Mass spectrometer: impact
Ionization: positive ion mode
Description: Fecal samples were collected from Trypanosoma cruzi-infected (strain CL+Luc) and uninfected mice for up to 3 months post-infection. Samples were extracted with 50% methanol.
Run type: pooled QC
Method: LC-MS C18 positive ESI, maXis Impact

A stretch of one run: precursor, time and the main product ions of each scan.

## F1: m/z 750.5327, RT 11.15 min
dominant at m/z 701.487; 701.817; 702.153.
major at m/z 87.047; 117.095; 175.138; 380.249; 405.248; 417.267; 424.275; 446.291; 475.315; 504.332; 511.337; 562.374; 679.458; 686.815; 687.137; 702.488; 707.468; 731.164; 731.502.

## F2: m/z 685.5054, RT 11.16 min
dominant at m/z 409.271; 438.291; 447.296; 467.312; 679.460; 682.467.
major at m/z 351.229; 371.245; 380.248; 389.255; 438.794; 467.814; 496.331; 505.336; 525.352; 563.379; 621.419; 681.956; 682.135; 682.208; 682.710; 682.803.

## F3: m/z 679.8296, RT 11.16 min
dominant at m/z 380.249; 409.272; 438.291; 447.295; 467.313; 496.335; 525.355.
major at m/z 117.094; 175.136; 313.204; 351.227; 380.752; 389.257; 409.773; 438.793; 467.819; 496.834; 505.341; 525.857; 554.374; 677.457; 677.712.

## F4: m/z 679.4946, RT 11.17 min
dominant at m/z 380.248; 389.254; 409.270; 438.291; 438.796; 447.297; 467.312; 496.336; 496.837; 525.355.
major at m/z 117.095; 175.136; 313.203; 351.228; 380.752; 409.770; 467.814; 505.338; 525.855; 554.375; 621.425; 677.464.

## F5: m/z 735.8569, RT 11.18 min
dominant at m/z 686.803; 687.142; 687.479; 716.158.
major at m/z 482.316; 687.810; 688.152; 716.495; 716.826; 717.164.
minor at m/z 117.095; 175.132; 395.266; 409.267; 438.288; 447.298; 453.303; 467.314; 511.348; 540.356; 696.471; 733.498.

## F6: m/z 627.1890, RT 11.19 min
dominant at m/z 624.457; 624.961.
major at m/z 80.953; 216.926; 625.448.

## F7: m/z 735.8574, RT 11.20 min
dominant at m/z 686.809; 687.136; 687.471; 687.812.
major at m/z 117.094; 132.105; 409.273; 438.289; 447.290; 453.289; 482.313; 688.137; 716.151; 716.489; 716.824; 732.835; 733.228.
minor at m/z 371.248; 424.274; 525.349; 696.453; 733.479.

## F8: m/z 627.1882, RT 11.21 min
dominant at m/z 624.451; 624.954; 625.447.
major at m/z 158.963; 226.959.

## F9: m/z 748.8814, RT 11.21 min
dominant at m/z 686.799; 701.818; 745.168; 745.499; 745.838; 746.499.
major at m/z 417.264; 446.291; 447.295; 475.310; 505.330; 533.852; 562.373; 591.385; 687.138; 687.461; 701.470; 702.148; 737.500; 746.172; 746.761; 747.003.

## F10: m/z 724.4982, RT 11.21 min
dominant at m/z 701.478; 701.813; 702.148; 721.159.
major at m/z 702.487; 720.826; 721.494; 721.827.
minor at m/z 132.105; 447.294; 686.796; 687.135; 702.814; 707.724; 722.159; 722.484.
trace at m/z 86.101; 389.247; 424.271; 511.341; 707.973; 720.992.

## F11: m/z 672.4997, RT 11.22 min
dominant at m/z 670.448; 670.947.
major at m/z 108.089; 157.124; 166.132; 175.134; 233.176; 389.250; 447.292; 505.331.
minor at m/z 117.096; 137.111; 186.129; 195.151; 331.214; 563.368; 577.378; 669.138; 669.451; 670.689; 670.758; 670.896.

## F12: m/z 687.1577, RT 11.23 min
dominant at m/z 685.453.
major at m/z 380.248; 389.250; 409.268; 409.772; 438.288; 447.295; 467.309; 496.330; 505.334; 525.352; 563.375; 621.418; 679.459.
minor at m/z 680.463.

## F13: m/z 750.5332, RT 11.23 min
dominant at m/z 99.085; 388.244; 409.274; 417.263; 438.286; 446.286; 467.309; 475.307; 496.334; 505.332; 591.391; 679.462; 686.813; 687.473; 701.815; 735.497; 737.501.
major at m/z 447.294; 533.854; 563.381; 701.482.

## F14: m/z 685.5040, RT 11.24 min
dominant at m/z 380.247; 389.250; 409.267; 438.289; 447.293; 467.309; 496.333; 505.334; 525.354; 563.378; 621.419; 679.459.
major at m/z 313.202; 351.227; 409.771; 438.791; 467.809; 496.832; 554.372; 680.464; 681.950; 682.469.

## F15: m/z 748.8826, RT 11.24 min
dominant at m/z 686.800; 687.468; 745.160; 745.498; 745.831; 746.755.
major at m/z 99.085; 117.094; 409.263; 417.261; 438.293; 447.290; 496.332; 505.333; 533.356; 701.487; 701.806; 702.150; 735.489; 745.280; 746.511; 747.007.

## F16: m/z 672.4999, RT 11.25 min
dominant at m/z 117.094; 670.689; 670.941.
major at m/z 87.049; 115.079; 157.125; 166.131; 175.135; 233.177; 389.250; 447.296; 504.328; 505.334; 563.374; 655.704; 669.123; 670.445.
minor at m/z 108.090; 137.112; 429.282; 621.416; 670.215.

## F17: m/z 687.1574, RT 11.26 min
dominant at m/z 685.455.
major at m/z 117.095; 389.253; 409.268; 438.290; 438.791; 447.295; 467.309; 467.812; 496.331; 496.834; 505.334; 525.353; 563.378; 621.420; 679.462.

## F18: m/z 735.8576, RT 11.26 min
dominant at m/z 687.139; 687.476.
major at m/z 175.136; 389.248; 409.268; 419.266; 424.276; 438.294; 447.294; 453.294; 467.310; 482.311; 496.333; 511.337; 525.353; 540.359; 679.466; 686.809; 687.808; 733.235; 733.488.

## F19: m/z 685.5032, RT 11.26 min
dominant at m/z 389.253; 409.269; 438.288; 447.294; 467.311; 496.332; 505.336; 525.351; 563.378; 621.419; 679.460.
major at m/z 117.095; 175.136; 313.203; 331.213; 351.227; 380.246; 409.771; 438.793; 467.813; 554.375; 682.467.

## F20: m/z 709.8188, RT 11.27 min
dominant at m/z 686.804; 687.139; 687.473.
major at m/z 687.808.
minor at m/z 688.143; 688.475; 706.149; 706.486; 706.820; 707.151; 707.476; 707.720; 707.974; 708.229.

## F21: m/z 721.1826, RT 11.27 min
dominant at m/z 701.477; 701.816; 702.146; 718.729.
major at m/z 117.094; 685.704; 702.482; 703.224; 703.478; 718.980; 719.476.
minor at m/z 86.101; 447.293; 518.343; 547.366; 621.419; 702.979; 703.718; 717.503; 718.222; 718.471; 719.234.

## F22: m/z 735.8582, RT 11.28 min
dominant at m/z 453.295; 482.318; 687.137; 687.472; 733.239; 733.486.
major at m/z 424.275; 438.291; 447.291; 467.310; 505.334; 569.377; 621.418; 686.808; 732.989; 733.734.

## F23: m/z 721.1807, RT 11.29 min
dominant at m/z 701.478; 701.811; 718.478.
major at m/z 389.255; 438.280; 447.292; 496.328; 702.150; 702.484; 703.219; 718.729; 718.974; 719.229.
minor at m/z 108.091; 402.263; 433.283; 489.325; 685.717; 685.957; 686.813; 703.475; 719.482.

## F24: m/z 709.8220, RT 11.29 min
dominant at m/z 686.805; 687.137; 687.473.
major at m/z 687.808; 706.149; 706.484; 706.820.
minor at m/z 688.142; 707.155; 707.475; 707.722; 707.972; 708.222.

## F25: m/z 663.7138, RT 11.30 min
dominant at m/z 660.181; 660.442; 660.692; 661.456.
major at m/z 133.089; 226.957; 410.258; 432.278; 463.281; 562.376; 562.876; 660.940.

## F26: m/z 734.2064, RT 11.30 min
dominant at m/z 686.805; 687.138; 687.471.
major at m/z 389.255; 395.254; 424.277; 438.292; 438.792; 447.297; 453.296; 460.305; 496.339; 505.342; 511.340; 540.362; 540.863; 687.805; 709.473; 714.489; 731.165; 731.494; 731.837.

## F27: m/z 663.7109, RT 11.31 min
dominant at m/z 117.093; 157.131; 163.000; 216.928; 226.954; 374.232; 387.237; 446.289; 460.303; 461.288; 511.338; 644.701; 645.196; 660.194; 660.435; 660.691; 661.431.

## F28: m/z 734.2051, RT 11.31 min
dominant at m/z 686.802; 687.137; 687.471.
major at m/z 226.955; 366.234; 389.253; 395.251; 409.273; 438.291; 453.296; 467.311; 482.316; 496.328; 505.334; 511.333; 525.352; 563.378; 598.399; 621.422; 730.837; 731.160; 731.491.

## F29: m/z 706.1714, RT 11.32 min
dominant at m/z 686.801; 687.137.
major at m/z 687.474; 687.804; 702.975; 703.224; 703.474; 703.728.
minor at m/z 409.270; 447.298; 685.958; 686.206; 688.137; 702.481; 702.816; 703.145; 703.976; 704.229.
trace at m/z 686.738.

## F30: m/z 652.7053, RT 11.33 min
dominant at m/z 417.268; 649.181; 649.416; 649.685.
major at m/z 345.202; 493.307; 504.834; 521.353; 540.368; 554.380; 649.919; 650.424.

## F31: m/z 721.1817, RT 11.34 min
dominant at m/z 117.093; 175.136; 380.246; 409.271; 431.279; 433.281; 438.284; 447.302; 460.303; 467.310; 496.330; 518.346; 563.375; 621.413; 701.468; 701.813; 702.974; 703.474; 718.482; 718.726; 719.222.
major at m/z 549.367.

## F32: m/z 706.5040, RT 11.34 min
dominant at m/z 686.803; 687.138; 687.474; 703.228.
major at m/z 687.805; 702.976; 703.476; 703.725.
minor at m/z 389.250; 447.293; 467.310; 525.346; 685.963; 688.143; 692.467; 703.977; 704.232; 704.485.
trace at m/z 380.250; 505.331; 554.372; 692.220.

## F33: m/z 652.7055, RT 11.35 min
dominant at m/z 649.184; 649.430; 649.687.
major at m/z 380.238; 504.329; 526.343; 589.388; 634.436; 648.474; 648.936; 649.940; 650.423; 650.943.

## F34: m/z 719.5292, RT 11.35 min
dominant at m/z 438.289; 489.315; 563.380; 716.160; 716.490; 716.823; 717.488; 717.740.
major at m/z 175.136; 371.241; 373.241; 380.247; 409.273; 431.282; 433.276; 460.303; 467.307; 496.335; 505.333; 665.444; 703.483; 718.012.

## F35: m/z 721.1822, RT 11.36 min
dominant at m/z 117.093; 375.236; 389.253; 402.258; 409.267; 431.282; 431.784; 438.290; 447.291; 460.303; 467.311; 489.323; 518.341; 525.355; 563.371; 621.416; 679.458; 718.725; 718.978.

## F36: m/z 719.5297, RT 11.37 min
dominant at m/z 175.135; 380.250; 409.271; 431.282; 438.289; 460.303; 467.309; 489.328; 491.321; 563.373; 621.415; 679.461; 716.149; 716.489; 717.159; 717.486.
major at m/z 351.226; 447.289; 496.336; 518.342; 665.438; 703.473.

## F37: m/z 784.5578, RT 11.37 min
dominant at m/z 720.823; 721.155; 721.491; 735.497; 735.833; 736.176.
major at m/z 87.049; 99.086; 366.232; 409.270; 438.287; 439.274; 526.341; 526.845; 641.439; 642.431; 679.464; 706.475; 736.505; 764.856; 779.688.

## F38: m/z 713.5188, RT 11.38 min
dominant at m/z 687.135; 687.467; 687.806; 710.972; 711.220; 711.471.
major at m/z 402.258; 431.281; 438.291; 460.303; 467.314; 489.317; 505.329; 711.724; 711.973.
minor at m/z 389.255; 409.267; 447.296; 496.334; 525.352; 688.136; 711.813.

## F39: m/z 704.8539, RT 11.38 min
dominant at m/z 701.480; 701.813; 702.975; 703.223.
major at m/z 467.311; 686.800; 687.139; 687.475; 702.146; 702.482.
minor at m/z 380.249; 389.249; 438.293; 447.292; 467.814; 496.334; 505.336; 554.370; 563.379; 679.458; 685.709; 702.815.

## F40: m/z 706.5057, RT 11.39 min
dominant at m/z 686.802; 687.135; 687.473; 703.226; 703.474.
major at m/z 117.094; 175.135; 380.247; 389.247; 409.265; 438.286; 447.292; 467.315; 496.328; 505.337; 525.352; 621.414; 679.461; 687.801; 702.977; 703.723; 703.978.

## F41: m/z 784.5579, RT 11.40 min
dominant at m/z 706.487; 735.836.
major at m/z 233.174; 389.242; 410.260; 447.286; 496.827; 497.317; 505.337; 518.332; 555.872; 613.899; 706.153; 706.812; 720.812; 721.163; 735.499; 736.511; 769.857; 780.868; 781.542; 782.543.

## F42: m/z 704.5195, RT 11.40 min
dominant at m/z 438.288; 447.294; 701.476; 701.816; 702.150; 702.972.
major at m/z 117.094; 389.250; 409.265; 438.791; 467.311; 467.812; 496.332; 505.333; 525.353; 554.369; 563.378; 583.395; 621.420; 686.800; 687.140; 702.476.

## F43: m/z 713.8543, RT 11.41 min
dominant at m/z 710.972; 711.222; 711.473; 711.727.
major at m/z 431.280; 460.301; 467.310; 711.970.
minor at m/z 117.096; 380.246; 402.260; 409.268; 438.288; 447.287; 489.322; 491.316; 496.329; 547.362; 576.386; 687.467; 687.807; 711.808.

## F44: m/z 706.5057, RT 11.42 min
dominant at m/z 409.265; 438.289; 467.310; 496.331; 505.335; 525.353; 687.139; 702.975; 703.229; 703.476; 703.727.
major at m/z 380.247; 389.253; 438.791; 447.294; 467.813; 554.371; 563.377; 621.419; 679.458; 686.799; 687.473.

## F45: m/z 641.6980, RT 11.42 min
dominant at m/z 419.273; 453.286; 638.175; 638.433; 638.677; 638.767; 639.414; 639.940.

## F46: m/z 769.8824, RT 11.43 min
dominant at m/z 706.483; 720.829; 721.157; 721.492.
major at m/z 226.955; 409.271; 417.263; 475.305; 706.153; 750.506; 750.761; 766.182; 767.515.
minor at m/z 99.084; 117.093; 359.222; 388.242; 511.335; 621.408; 722.166; 732.988; 737.514.

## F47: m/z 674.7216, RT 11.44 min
dominant at m/z 409.267; 496.323; 641.941; 671.207; 671.461; 672.785.

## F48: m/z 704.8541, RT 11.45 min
dominant at m/z 389.253; 409.266; 409.768; 438.289; 447.291; 467.309; 496.327; 505.334; 525.348; 554.371; 621.416; 679.461; 702.975; 703.223.
major at m/z 117.095; 186.127; 380.246; 438.790; 467.813; 554.878; 680.460; 701.474.

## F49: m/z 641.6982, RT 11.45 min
dominant at m/z 460.304; 482.312.

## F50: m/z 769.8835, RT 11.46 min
dominant at m/z 706.155; 706.488; 720.830; 721.156.
major at m/z 157.126; 186.128; 226.954; 359.224; 388.243; 417.264; 446.287; 475.300; 496.325; 504.322; 533.846; 621.425; 706.819; 721.494; 721.829; 737.509; 750.515; 767.507.

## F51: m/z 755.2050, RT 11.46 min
dominant at m/z 706.486; 706.820.
major at m/z 706.152; 707.151; 735.505; 735.836; 736.168.
minor at m/z 216.925; 467.824; 482.319; 505.338; 511.337; 554.370; 563.387; 707.487; 740.003; 751.512; 751.876; 752.514; 753.017; 753.280; 753.523.

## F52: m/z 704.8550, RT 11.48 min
dominant at m/z 380.249; 389.251; 409.267; 438.290; 438.789; 447.291; 467.310; 467.811; 496.331; 505.333; 525.353; 621.415; 679.458; 702.978; 703.225.
major at m/z 117.094; 409.768; 496.835; 525.850; 554.372; 563.381; 583.395.

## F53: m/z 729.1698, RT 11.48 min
dominant at m/z 706.152; 706.484; 706.820.
major at m/z 707.153.
minor at m/z 707.484; 707.819; 711.217.

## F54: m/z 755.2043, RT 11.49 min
dominant at m/z 706.151; 706.488; 706.823.
major at m/z 707.160; 735.502.
minor at m/z 438.285; 447.294; 453.292; 453.800; 477.305; 482.312; 505.329; 554.375; 679.461; 711.225; 735.833; 736.158; 739.500; 751.503; 752.537; 752.852; 753.515.

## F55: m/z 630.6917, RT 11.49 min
dominant at m/z 158.966; 226.956; 628.399.

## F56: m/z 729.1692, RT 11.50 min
dominant at m/z 706.150; 706.486; 706.819.
major at m/z 707.154.
minor at m/z 707.488; 707.825; 725.497; 725.831.

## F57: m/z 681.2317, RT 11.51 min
dominant at m/z 678.203; 678.455; 678.705.
major at m/z 677.956; 678.960; 679.456.
minor at m/z 409.268; 497.334; 663.433; 663.688; 663.935; 664.437; 677.470; 677.632; 677.715; 679.209; 679.391.

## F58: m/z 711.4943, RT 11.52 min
dominant at m/z 707.823.
major at m/z 707.489; 708.157.
minor at m/z 460.303; 489.324; 686.799; 687.139; 692.227; 706.826; 707.153; 708.489; 709.989.
trace at m/z 496.330; 691.964; 706.485; 709.472; 709.728.

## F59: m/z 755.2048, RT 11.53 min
dominant at m/z 706.150; 706.485; 706.822.
major at m/z 366.232; 409.267; 438.291; 447.297; 467.307; 540.351; 569.375; 707.157.
minor at m/z 87.047; 226.951; 395.256; 424.272; 496.331; 505.334; 511.337; 621.424; 735.505; 736.506; 752.501.

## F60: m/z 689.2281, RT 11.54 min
dominant at m/z 686.800; 687.137; 687.472.
minor at m/z 101.066; 117.094; 175.135; 186.128; 233.177; 447.295; 513.353; 563.368; 667.454; 670.201; 685.717; 685.956; 686.209; 686.458.
trace at m/z 108.090; 389.243; 599.392; 685.622.

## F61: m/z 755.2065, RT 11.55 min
dominant at m/z 706.150; 706.486; 706.821.
major at m/z 117.097; 380.246; 395.247; 409.271; 424.272; 438.292; 482.317; 496.332; 621.415; 706.107; 707.149.
minor at m/z 233.177; 447.311; 453.796; 467.313; 467.817; 511.341; 737.508; 740.007.

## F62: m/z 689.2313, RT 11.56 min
dominant at m/z 686.803; 687.134; 687.472.
minor at m/z 157.126; 374.221; 403.246; 446.286; 453.296; 461.294; 496.331; 504.329; 669.962; 670.207; 671.451; 678.203; 685.456; 685.698; 685.956; 686.124; 686.469.

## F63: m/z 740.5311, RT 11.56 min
dominant at m/z 720.832; 721.162; 721.496.
major at m/z 132.105; 737.498.
minor at m/z 157.106; 402.259; 447.290; 460.297; 490.318; 524.345; 525.857; 554.374; 563.375; 679.454; 689.214; 700.238; 721.825; 721.972; 736.742; 737.002; 739.022.
